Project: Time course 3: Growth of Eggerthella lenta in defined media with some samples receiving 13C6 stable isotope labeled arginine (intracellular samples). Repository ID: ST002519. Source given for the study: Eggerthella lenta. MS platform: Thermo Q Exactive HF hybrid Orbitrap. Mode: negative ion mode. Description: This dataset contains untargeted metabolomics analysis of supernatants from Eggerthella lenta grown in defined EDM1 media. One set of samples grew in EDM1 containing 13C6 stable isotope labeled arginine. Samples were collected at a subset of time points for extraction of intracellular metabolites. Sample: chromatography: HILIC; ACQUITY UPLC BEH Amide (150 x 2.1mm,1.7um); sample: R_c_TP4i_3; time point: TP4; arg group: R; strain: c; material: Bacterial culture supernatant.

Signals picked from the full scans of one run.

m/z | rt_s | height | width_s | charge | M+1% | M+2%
125.036 | 64 | 1.6e4 | 4 | - | - | -
124.891 | 64 | 1.5e4 | 3 | - | - | -
182.897 | 64 | 1.5e4 | 3 | - | - | -
84.009 | 64 | 1.5e4 | 3 | - | - | -
168.887 | 65 | 1.5e5 | 4 | - | - | -
117.056 | 65 | 7.7e4 | 11 | - | - | -
169.051 | 65 | 7.6e4 | 2 | - | - | -
103.040 | 65 | 5.0e4 | 7 | - | - | -
190.975 | 65 | 4.7e4 | 2 | - | - | -
122.894 | 65 | 4.3e4 | 4 | - | - | -
141.031 | 65 | 4.3e4 | 29 | - | - | -
215.869 | 65 | 3.6e4 | 4 | - | - | -
213.883 | 65 | 3.4e4 | 3 | - | - | -
265.851 | 65 | 2.9e4 | 3 | - | - | -
213.917 | 65 | 2.7e4 | 3 | - | - | -
221.903 | 65 | 2.7e4 | 3 | - | - | -
282.841 | 65 | 2.3e4 | 3 | - | - | -
221.842 | 65 | 1.9e4 | 3 | - | - | -
155.071 | 65 | 1.8e4 | 5 | - | - | -
129.976 | 65 | 1.8e4 | 4 | - | - | -
267.848 | 65 | 1.4e4 | 3 | - | - | -
194.082 | 65 | 1.3e4 | 4 | - | - | -
407.169 | 66 | 8.4e4 | 4 | - | - | -
227.129 | 66 | 2.8e4 | 3 | - | - | -
99.045 | 66 | 2.5e4 | 5 | - | - | -
146.025 | 66 | 1.7e4 | 4 | - | - | -
423.164 | 67 | 1.1e5 | 4 | - | - | -
305.118 | 67 | 9.8e4 | 3 | - | - | -
212.133 | 67 | 6.4e4 | 19 | - | - | -
108.936 | 67 | 5.1e4 | 7 | - | - | -
203.104 | 67 | 2.1e4 | 14 | - | - | -
156.013 | 67 | 1.6e5 | 9 | - | - | -
102.020 | 67 | 1.3e5 | 10 | - | - | -
288.900 | 67 | 1.3e5 | 2 | - | - | -
237.886 | 67 | 1.2e5 | 3 | - | - | -
87.009 | 67 | 1.1e5 | 17 | - | - | -
186.002 | 67 | 9.0e4 | 7 | - | - | -
115.040 | 67 | 6.9e4 | 12 | - | - | -
297.925 | 67 | 6.3e4 | 4 | - | - | -
123.009 | 67 | 5.9e4 | 11 | - | - | -
255.930 | 67 | 5.5e4 | 4 | - | - | -
112.648 | 67 | 4.8e4 | 5 | - | - | -
99.009 | 67 | 4.3e4 | 33 | - | - | -
223.065 | 67 | 4.0e4 | 4 | - | - | -
215.074 | 67 | 3.5e4 | 12 | - | - | -
133.067 | 67 | 3.1e4 | 8 | - | - | -
133.051 | 67 | 3.1e4 | 10 | - | - | -
165.056 | 67 | 2.6e4 | 9 | - | - | -
131.035 | 67 | 2.4e4 | 11 | - | - | -
398.887 | 68 | 1.5e5 | 2 | - | - | -
98.025 | 68 | 1.5e5 | 10 | - | - | -
326.903 | 68 | 1.5e5 | 5 | - | - | -
288.884 | 68 | 1.4e5 | 2 | - | - | -
401.886 | 68 | 1.4e5 | 2 | - | - | -
228.161 | 68 | 1.2e5 | 2 | - | - | -
210.059 | 68 | 1.2e5 | 9 | - | - | -
212.911 | 68 | 1.1e5 | 5 | - | - | -
411.855 | 68 | 1.1e5 | 3 | - | - | -
392.896 | 68 | 1.1e5 | 4 | - | - | -
210.867 | 68 | 9.8e4 | 3 | - | - | -
351.844 | 68 | 7.0e4 | 3 | - | - | -
102.934 | 68 | 6.6e4 | 3 | - | - | -
261.865 | 68 | 6.1e4 | 2 | - | - | -
283.856 | 68 | 5.8e4 | 3 | - | - | -
145.931 | 68 | 5.4e4 | 5 | - | - | -
303.914 | 68 | 5.4e4 | 4 | - | - | -
293.885 | 68 | 4.9e4 | 2 | - | - | -
154.974 | 68 | 4.5e4 | 2 | - | - | -
184.007 | 68 | 4.4e4 | 11 | - | - | -
212.864 | 68 | 4.3e4 | 4 | - | - | -
285.853 | 68 | 4.3e4 | 4 | - | - | -
150.916 | 68 | 4.1e4 | 8 | - | - | -
353.840 | 68 | 4.0e4 | 3 | - | - | -
127.015 | 68 | 2.8e4 | 9 | - | - | -
159.086 | 68 | 2.7e4 | 10 | - | - | -
219.846 | 68 | 1.9e4 | 10 | - | - | -
78.986 | 68 | 1.8e4 | 7 | - | - | -
240.855 | 68 | 8.8e4 | 5 | - | - | -
347.890 | 68 | 8.1e4 | 4 | - | - | -
273.827 | 68 | 7.5e4 | 3 | - | - | -
275.824 | 68 | 6.1e4 | 3 | - | - | -
231.885 | 68 | 5.6e4 | 3 | - | - | -
199.805 | 68 | 4.6e4 | 2 | - | - | -
343.868 | 68 | 4.2e4 | 5 | - | - | -
187.098 | 68 | 4.1e4 | 6 | - | - | -
404.846 | 68 | 3.2e4 | 5 | - | - | -
130.944 | 69 | 1.6e5 | 6 | - | - | -
255.822 | 69 | 1.4e5 | 7 | - | - | -
257.819 | 69 | 1.4e5 | 7 | - | - | -
335.836 | 69 | 1.2e5 | 5 | - | - | -
197.808 | 69 | 8.9e4 | 5 | - | - | -
151.040 | 69 | 8.2e4 | 3 | - | - | -
75.009 | 69 | 7.1e4 | 11 | - | - | -
342.897 | 69 | 6.9e4 | 4 | - | - | -
195.811 | 69 | 6.8e4 | 4 | - | - | -
260.916 | 69 | 5.5e4 | 5 | - | - | -
259.816 | 69 | 5.4e4 | 2 | - | - | -
129.019 | 69 | 4.8e4 | 7 | - | - | -
360.858 | 69 | 4.0e4 | 5 | - | - | -
202.998 | 69 | 4.0e4 | 5 | - | - | -
119.035 | 69 | 3.8e4 | 7 | - | - | -
261.893 | 69 | 3.3e4 | 5 | - | - | -
96.009 | 69 | 3.0e4 | 17 | - | - | -
85.004 | 69 | 2.9e4 | 10 | - | - | -
233.155 | 69 | 2.6e4 | 20 | - | - | -
146.046 | 69 | 2.6e4 | 9 | - | - | -
257.857 | 69 | 2.0e4 | 7 | - | - | -
80.975 | 69 | 1.9e4 | 19 | - | - | -
214.145 | 70 | 4.8e4 | 3 | - | - | -
341.898 | 70 | 4.6e4 | 4 | - | - | -
434.845 | 70 | 2.8e4 | 4 | - | - | -
73.030 | 70 | 2.7e4 | 14 | - | - | -
263.889 | 70 | 1.8e4 | 5 | - | - | -
290.901 | 71 | 1.6e5 | 3 | - | - | -
197.963 | 71 | 1.6e5 | 5 | - | - | -
296.892 | 71 | 1.6e5 | 5 | - | - | -
142.051 | 71 | 1.6e5 | 63 | - | - | -
156.067 | 71 | 7.0e4 | 47 | - | - | -
263.882 | 71 | 6.5e4 | 5 | - | - | -
175.981 | 71 | 5.7e4 | 6 | - | - | -
291.899 | 71 | 5.0e4 | 5 | - | - | -
316.909 | 71 | 4.7e4 | 11 | - | - | -
246.903 | 71 | 3.4e4 | 5 | - | - | -
493.820 | 71 | 2.9e4 | 9 | - | - | -
110.976 | 71 | 2.9e4 | 8 | - | - | -
114.020 | 71 | 2.9e4 | 9 | - | - | -
189.940 | 71 | 2.7e4 | 3 | - | - | -
73.225 | 71 | 2.3e4 | 3 | - | - | -
91.030 | 71 | 1.4e4 | 6 | - | - | -
191.932 | 72 | 1.5e5 | 8 | - | - | -
143.865 | 72 | 5.2e4 | 7 | - | - | -
190.878 | 72 | 5.0e4 | 8 | - | - | -
212.016 | 72 | 3.9e4 | 5 | - | - | -
98.949 | 72 | 3.5e4 | 7 | - | - | -
153.900 | 72 | 3.1e4 | 5 | - | - | -
211.915 | 72 | 2.6e4 | 5 | - | - | -
164.836 | 72 | 2.4e4 | 5 | - | - | -
91.000 | 72 | 2.1e4 | 5 | - | - | -
191.855 | 72 | 1.0e5 | 7 | - | - | -
226.909 | 72 | 7.8e4 | 6 | - | - | -
163.914 | 72 | 4.4e4 | 7 | - | - | -
199.887 | 72 | 4.0e4 | 5 | - | - | -
335.862 | 72 | 3.2e4 | 7 | - | - | -
185.896 | 72 | 3.1e4 | 9 | - | - | -
228.905 | 72 | 3.0e4 | 5 | - | - | -
118.030 | 72 | 2.9e4 | 15 | - | - | -
403.832 | 72 | 2.8e4 | 5 | - | - | -
127.040 | 72 | 2.4e4 | 5 | - | - | -
138.907 | 72 | 2.1e4 | 5 | - | - | -
82.954 | 72 | 2.0e4 | 5 | - | - | -
357.826 | 72 | 1.9e4 | 4 | - | - | -
341.836 | 72 | 1.9e4 | 4 | - | - | -
484.791 | 72 | 1.8e4 | 5 | - | - | -
324.846 | 72 | 1.8e4 | 5 | - | - | -
241.108 | 72 | 1.5e4 | 4 | - | - | -
155.046 | 72 | 1.4e4 | 5 | - | - | -
136.863 | 73 | 1.3e5 | 7 | - | - | -
349.867 | 73 | 1.2e5 | 8 | 1 | 19 | -
240.902 | 73 | 1.2e5 | 6 | - | - | -
170.884 | 73 | 1.0e5 | 6 | - | - | -
86.000 | 73 | 1.0e5 | 8 | - | - | -
103.920 | 73 | 8.6e4 | 6 | - | - | -
141.868 | 73 | 8.1e4 | 9 | - | - | -
122.894 | 73 | 8.0e4 | 7 | - | - | -
213.917 | 73 | 5.1e4 | 5 | - | - | -
173.104 | 73 | 4.9e4 | 11 | - | - | -
123.902 | 73 | 4.5e4 | 5 | - | - | -
205.923 | 73 | 4.4e4 | 8 | - | - | -
129.976 | 73 | 3.9e4 | 5 | - | - | -
60.475 | 73 | 3.9e4 | 7 | - | - | -
143.939 | 73 | 3.7e4 | 13 | - | - | -
98.907 | 73 | 3.2e4 | 7 | - | - | -
60.476 | 73 | 3.0e4 | 5 | - | - | -
202.929 | 73 | 2.9e4 | 6 | - | - | -
244.897 | 73 | 2.6e4 | 7 | - | - | -
193.911 | 73 | 2.4e4 | 5 | - | - | -
383.848 | 73 | 2.3e4 | 5 | - | - | -
138.860 | 73 | 2.1e4 | 5 | - | - | -
188.895 | 73 | 2.0e4 | 5 | - | - | -
315.834 | 73 | 1.8e4 | 7 | - | - | -
182.989 | 73 | 1.5e4 | 5 | - | - | -
184.915 | 73 | 1.4e4 | 3 | - | - | -
366.857 | 74 | 7.1e4 | 8 | - | - | -
190.976 | 74 | 6.7e4 | 7 | - | - | -
136.910 | 74 | 5.8e4 | 6 | - | - | -
174.956 | 74 | 5.4e4 | 10 | - | - | -
146.971 | 74 | 4.8e4 | 13 | - | - | -
353.849 | 74 | 4.5e4 | 6 | - | - | -
161.885 | 74 | 4.3e4 | 5 | - | - | -
192.933 | 74 | 4.1e4 | 11 | - | - | -
180.919 | 74 | 4.0e4 | 6 | - | - | -
213.883 | 74 | 3.7e4 | 7 | - | - | -
190.919 | 74 | 3.5e4 | 5 | - | - | -
340.836 | 74 | 3.2e4 | 7 | - | - | -
146.908 | 74 | 3.2e4 | 6 | - | - | -
231.997 | 74 | 3.1e4 | 16 | - | - | -
388.842 | 74 | 2.8e4 | 5 | - | - | -
249.922 | 74 | 2.8e4 | 5 | - | - | -
193.932 | 74 | 1.8e4 | 5 | - | - | -
62.985 | 74 | 1.7e4 | 3 | - | - | -
347.872 | 74 | 1.6e4 | 3 | - | - | -
165.929 | 74 | 1.6e4 | 5 | - | - | -
199.098 | 74 | 4.6e4 | 3 | - | - | -
118.927 | 74 | 3.8e4 | 6 | - | - | -
334.864 | 74 | 3.5e4 | 6 | - | - | -
63.993 | 74 | 2.8e4 | 6 | - | - | -
204.932 | 74 | 2.2e4 | 4 | - | - | -
355.850 | 74 | 2.1e4 | 6 | - | - | -
222.914 | 74 | 2.0e4 | 4 | - | - | -
285.909 | 74 | 2.0e4 | 5 | - | - | -
368.858 | 74 | 1.7e4 | 7 | - | - | -
197.890 | 75 | 1.2e5 | 6 | - | - | -
180.900 | 75 | 1.1e5 | 7 | - | - | -
61.979 | 75 | 9.2e4 | 7 | - | - | -
147.939 | 75 | 8.1e4 | 10 | - | - | -
165.022 | 75 | 7.5e4 | 6 | - | - | -
386.842 | 75 | 7.3e4 | 6 | - | - | -
186.898 | 75 | 6.9e4 | 6 | - | - | -
191.928 | 75 | 6.8e4 | 8 | - | - | -
190.881 | 75 | 6.7e4 | 12 | - | - | -
159.887 | 75 | 5.8e4 | 6 | - | - | -
321.872 | 75 | 5.5e4 | 6 | - | - | -
264.948 | 75 | 5.1e4 | 4 | - | - | -
185.866 | 75 | 5.1e4 | 9 | - | - | -
161.914 | 75 | 4.7e4 | 8 | - | - | -
182.897 | 75 | 4.3e4 | 7 | - | - | -
190.939 | 75 | 4.0e4 | 4 | - | - | -
360.881 | 75 | 3.6e4 | 18 | - | - | -
231.866 | 75 | 3.3e4 | 5 | - | - | -
339.839 | 75 | 3.3e4 | 8 | - | - | -
143.071 | 75 | 3.2e4 | 4 | - | - | -
194.905 | 75 | 2.5e4 | 5 | - | - | -
235.909 | 75 | 2.5e4 | 5 | - | - | -
99.045 | 75 | 2.4e4 | 5 | - | - | -
364.875 | 75 | 2.3e4 | 9 | - | - | -
186.906 | 75 | 2.1e4 | 4 | - | - | -
162.940 | 75 | 2.1e4 | 3 | - | - | -
276.018 | 75 | 1.9e4 | 5 | - | - | -
143.952 | 75 | 1.6e4 | 5 | - | - | -
185.082 | 76 | 1.4e5 | 3 | - | - | -
164.072 | 76 | 1.3e5 | 10 | - | - | -
173.118 | 76 | 1.3e5 | 3 | - | - | -
109.030 | 76 | 1.2e5 | 20 | - | - | -
159.103 | 76 | 1.1e5 | 4 | - | - | -
147.942 | 76 | 7.5e4 | 14 | - | - | -
203.937 | 76 | 7.3e4 | 4 | - | - | -
230.967 | 76 | 7.2e4 | 11 | - | - | -
187.134 | 76 | 5.1e4 | 5 | - | - | -
197.082 | 76 | 5.0e4 | 3 | - | - | -
211.098 | 76 | 4.4e4 | 3 | - | - | -
119.017 | 76 | 3.6e4 | 3 | - | - | -
112.041 | 76 | 3.2e4 | 6 | - | - | -
171.103 | 76 | 2.9e4 | 4 | - | - | -
148.044 | 76 | 2.9e4 | 6 | - | - | -
122.033 | 76 | 2.5e4 | 6 | - | - | -
239.129 | 76 | 2.3e4 | 3 | - | - | -
391.872 | 76 | 2.0e4 | 6 | - | - | -
174.089 | 76 | 2.0e4 | 8 | - | - | -
65.014 | 76 | 1.6e4 | 5 | - | - | -
110.934 | 76 | 1.6e4 | 8 | - | - | -
213.964 | 76 | 4.3e4 | 4 | - | - | -
237.903 | 76 | 3.3e4 | 9 | - | - | -
138.020 | 76 | 2.0e4 | 7 | - | - | -
230.767 | 76 | 1.7e4 | 6 | - | - | -
200.129 | 76 | 1.5e4 | 3 | - | - | -
124.955 | 76 | 1.4e4 | 5 | - | - | -
275.906 | 77 | 1.6e5 | 6 | - | - | -
297.925 | 77 | 6.1e4 | 7 | - | - | -
207.931 | 77 | 4.8e4 | 4 | - | - | -
90.987 | 77 | 4.8e4 | 15 | - | - | -
103.977 | 77 | 4.3e4 | 10 | - | - | -
434.845 | 77 | 3.8e4 | 5 | - | - | -
377.034 | 77 | 3.3e4 | 12 | - | - | -
234.762 | 77 | 2.1e4 | 11 | - | - | -
231.994 | 77 | 2.0e4 | 3 | - | - | -
63.962 | 77 | 1.3e4 | 8 | - | - | -
113.324 | 78 | 8.0e4 | 4 | - | - | -
112.648 | 78 | 7.7e4 | 5 | - | - | -
90.988 | 78 | 6.2e4 | 9 | - | - | -
248.887 | 78 | 4.7e4 | 11 | - | - | -
255.929 | 78 | 3.9e4 | 9 | - | - | -
404.846 | 78 | 3.4e4 | 9 | - | - | -
88.004 | 78 | 3.2e4 | 16 | - | - | -
283.856 | 78 | 2.5e4 | 9 | - | - | -
214.082 | 78 | 2.4e4 | 18 | - | - | -
436.846 | 78 | 2.0e4 | 4 | - | - | -
229.145 | 78 | 1.4e5 | 2 | - | - | -
145.087 | 78 | 1.4e5 | 3 | - | - | -
241.914 | 79 | 1.4e5 | 6 | - | - | -
347.890 | 79 | 5.7e4 | 6 | - | - | -
157.051 | 79 | 5.6e4 | 3 | - | - | -
202.998 | 79 | 4.6e4 | 12 | - | - | -
303.914 | 79 | 3.9e4 | 7 | - | - | -
145.924 | 79 | 3.4e4 | 17 | - | - | -
430.863 | 79 | 3.2e4 | 7 | - | - | -
413.852 | 79 | 3.0e4 | 3 | - | - | -
462.879 | 79 | 2.7e4 | 4 | - | - | -
328.232 | 79 | 2.7e4 | 12 | - | - | -
407.826 | 79 | 2.6e4 | 7 | - | - | -
238.858 | 79 | 1.6e5 | 9 | - | - | -
288.900 | 79 | 1.6e5 | 5 | - | - | -
398.887 | 79 | 1.2e5 | 3 | - | - | -
240.855 | 79 | 1.1e5 | 8 | - | - | -
333.839 | 79 | 1.1e5 | 9 | - | - | -
401.885 | 79 | 1.1e5 | 3 | - | - | -
212.911 | 79 | 9.9e4 | 5 | - | - | -
411.855 | 79 | 8.4e4 | 5 | - | - | -
335.836 | 79 | 8.1e4 | 9 | - | - | -
154.974 | 79 | 7.8e4 | 5 | - | - | -
485.842 | 79 | 7.7e4 | 4 | - | - | -
342.897 | 79 | 6.7e4 | 5 | - | - | -
180.973 | 79 | 5.9e4 | 9 | - | - | -
479.869 | 79 | 5.2e4 | 5 | - | - | -
351.844 | 79 | 5.0e4 | 3 | - | - | -
403.883 | 79 | 4.4e4 | 5 | - | - | -
314.879 | 79 | 3.0e4 | 6 | - | - | -
146.973 | 79 | 2.7e4 | 13 | - | - | -
317.930 | 79 | 2.6e4 | 5 | - | - | -
214.926 | 79 | 2.5e4 | 5 | - | - | -
365.913 | 79 | 2.0e4 | 4 | - | - | -
421.883 | 79 | 1.7e4 | 5 | - | - | -
264.934 | 80 | 1.5e5 | 3 | - | - | -
215.129 | 80 | 1.4e5 | 3 | - | - | -
341.898 | 80 | 8.7e4 | 5 | - | - | -
384.936 | 80 | 7.4e4 | 4 | - | - | -
417.855 | 80 | 6.9e4 | 7 | - | - | -
260.916 | 80 | 6.5e4 | 7 | - | - | -
452.850 | 80 | 4.8e4 | 3 | - | - | -
152.978 | 80 | 4.5e4 | 4 | - | - | -
231.885 | 80 | 4.2e4 | 7 | - | - | -
213.073 | 80 | 3.7e4 | 6 | - | - | -
119.054 | 80 | 3.6e4 | 24 | - | - | -
361.872 | 80 | 3.2e4 | 6 | - | - | -
435.894 | 80 | 3.0e4 | 5 | - | - | -
360.858 | 80 | 2.8e4 | 6 | - | - | -
280.898 | 80 | 2.6e4 | 4 | - | - | -
330.900 | 80 | 2.3e4 | 5 | - | - | -
223.065 | 80 | 2.1e4 | 8 | - | - | -
421.837 | 80 | 1.9e4 | 9 | - | - | -
183.898 | 82 | 3.5e4 | 14 | - | - | -
230.767 | 82 | 1.3e4 | 3 | - | - | -
201.113 | 82 | 1.4e5 | 3 | - | - | -
343.868 | 82 | 2.8e4 | 6 | - | - | -
213.937 | 82 | 1.8e4 | 4 | - | - | -
146.908 | 82 | 1.7e4 | 3 | - | - | -
215.074 | 82 | 1.5e4 | 13 | - | - | -
185.896 | 83 | 2.1e4 | 7 | - | - | -
101.981 | 83 | 1.9e4 | 6 | - | - | -
213.113 | 83 | 1.5e4 | 5 | - | - | -
157.872 | 83 | 1.5e4 | 17 | - | - | -
339.200 | 83 | 1.3e4 | 16 | - | - | -
181.051 | 84 | 3.7e4 | 4 | - | - | -
173.118 | 84 | 3.2e4 | 6 | - | - | -
321.872 | 84 | 1.9e4 | 38 | - | - | -
91.020 | 84 | 5.5e4 | 9 | - | - | -
185.093 | 84 | 1.6e4 | 27 | - | - | -
130.051 | 85 | 1.3e5 | 19 | - | - | -
207.837 | 85 | 1.8e4 | 36 | - | - | -
347.872 | 85 | 1.7e4 | 37 | - | - | -
178.051 | 85 | 1.7e4 | 29 | - | - | -
98.939 | 85 | 1.4e4 | 16 | - | - | -
137.905 | 85 | 1.1e4 | 11 | - | - | -
257.140 | 85 | 1.1e4 | 5 | - | - | -
287.022 | 86 | 4.8e4 | 2 | - | - | -
148.943 | 86 | 2.4e4 | 19 | - | - | -
290.854 | 86 | 2.4e4 | 20 | - | - | -
187.889 | 86 | 1.5e4 | 39 | - | - | -
172.040 | 87 | 7.5e4 | 6 | - | - | -
219.846 | 87 | 4.4e4 | 38 | - | - | -
148.939 | 87 | 3.4e4 | 40 | - | - | -
199.098 | 87 | 1.7e4 | 10 | - | - | -
101.952 | 87 | 1.6e4 | 27 | - | - | -
151.040 | 87 | 1.5e4 | 9 | - | - | -
122.025 | 87 | 1.5e4 | 14 | - | - | -
127.015 | 87 | 1.2e4 | 61 | - | - | -
117.919 | 87 | 1.1e4 | 28 | - | - | -
146.944 | 87 | 1.8e4 | 10 | - | - | -
227.895 | 87 | 1.7e4 | 25 | - | - | -
194.082 | 87 | 1.5e4 | 36 | - | - | -
286.185 | 87 | 1.3e4 | 7 | - | - | -
165.001 | 87 | 1.2e4 | 7 | - | - | -
319.028 | 88 | 2.8e4 | 6 | - | - | -
231.865 | 88 | 2.7e4 | 8 | - | - | -
360.881 | 88 | 2.2e4 | 38 | - | - | -
376.813 | 88 | 2.1e4 | 37 | - | - | -
350.868 | 88 | 2.0e4 | 38 | - | - | -
125.036 | 88 | 1.4e4 | 7 | - | - | -
112.004 | 88 | 1.2e4 | 18 | - | - | -
257.857 | 88 | 1.2e4 | 3 | - | - | -
328.829 | 88 | 1.1e4 | 17 | - | - | -
192.890 | 88 | 1.1e4 | 4 | - | - | -
200.129 | 89 | 6.0e4 | 3 | - | - | -
127.040 | 89 | 5.0e4 | 5 | - | - | -
218.974 | 89 | 1.9e4 | 5 | - | - | -
467.803 | 89 | 1.4e4 | 36 | - | - | -
152.986 | 89 | 1.6e5 | 7 | - | - | -
136.863 | 89 | 1.5e5 | 39 | - | - | -
157.051 | 89 | 6.2e4 | 4 | - | - | -
91.019 | 89 | 5.4e4 | 10 | - | - | -
190.976 | 89 | 4.3e4 | 10 | - | - | -
